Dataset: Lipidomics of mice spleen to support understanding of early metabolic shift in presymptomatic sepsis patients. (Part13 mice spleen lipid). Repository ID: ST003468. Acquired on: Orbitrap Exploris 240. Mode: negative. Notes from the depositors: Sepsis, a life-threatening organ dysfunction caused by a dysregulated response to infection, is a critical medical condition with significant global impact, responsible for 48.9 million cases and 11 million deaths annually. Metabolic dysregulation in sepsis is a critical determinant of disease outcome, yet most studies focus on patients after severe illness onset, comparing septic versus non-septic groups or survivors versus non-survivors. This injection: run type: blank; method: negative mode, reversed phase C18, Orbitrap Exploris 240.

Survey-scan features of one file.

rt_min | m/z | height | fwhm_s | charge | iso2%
4.47 | 718.994 | 2.4e5 | 5 | - | -
4.47 | 1332.170 | 2.3e5 | 4 | 1 | -
4.47 | 1025.161 | 2.3e5 | 4 | - | -
4.47 | 751.968 | 2.0e5 | 5 | 1 | -
4.47 | 719.995 | 1.9e5 | 3 | - | -
4.47 | 1115.211 | 1.8e5 | 3 | 1 | 80
4.47 | 739.051 | 1.7e5 | 5 | 1 | -
4.47 | 1322.143 | 1.6e5 | 5 | - | -
4.47 | 565.090 | 1.5e5 | 4 | - | -
4.47 | 803.050 | 1.3e5 | 5 | - | -
4.47 | 489.828 | 1.3e5 | 49 | - | -
4.47 | 737.010 | 1.3e5 | 5 | - | -
4.48 | 824.003 | 7.7e5 | 5 | 1 | 81
4.48 | 780.045 | 7.6e5 | 5 | 1 | 45
4.48 | 813.974 | 6.6e5 | 5 | 1 | 89
4.48 | 953.122 | 4.9e5 | 4 | 1 | 69
4.48 | 798.102 | 4.8e5 | 5 | 1 | 61
4.48 | 769.148 | 4.3e5 | 5 | 1 | 44
4.48 | 778.049 | 3.9e5 | 6 | 1 | -
4.48 | 786.998 | 3.7e5 | 6 | - | -
4.48 | 834.033 | 3.4e5 | 5 | 1 | -
4.48 | 1324.144 | 3.3e5 | 4 | 1 | 50
4.48 | 776.971 | 3.0e5 | 5 | - | -
4.48 | 788.999 | 2.8e5 | 6 | 1 | 46
4.48 | 778.967 | 2.6e5 | 5 | 1 | 37
4.48 | 1323.145 | 2.2e5 | 5 | - | -
4.48 | 805.075 | 2.1e5 | 3 | - | -
4.48 | 801.049 | 2.0e5 | 5 | - | -
4.48 | 771.108 | 1.8e5 | 5 | - | -
4.48 | 866.050 | 1.7e5 | 5 | 1 | 69
4.48 | 724.084 | 1.2e5 | 4 | - | -
4.48 | 757.056 | 1.1e5 | 5 | - | -
4.48 | 807.077 | 1.1e5 | 4 | 1 | -
4.50 | 695.130 | 6.6e5 | 5 | 1 | 35
4.50 | 706.023 | 4.6e5 | 5 | 1 | 40
4.50 | 704.026 | 4.2e5 | 6 | 1 | -
4.50 | 714.054 | 3.9e5 | 5 | 1 | 66
4.51 | 695.994 | 1.3e5 | 5 | - | -
4.52 | 564.344 | 1.2e6 | 5 | 1 | 8
4.53 | 346.177 | 2.6e5 | 5 | - | -
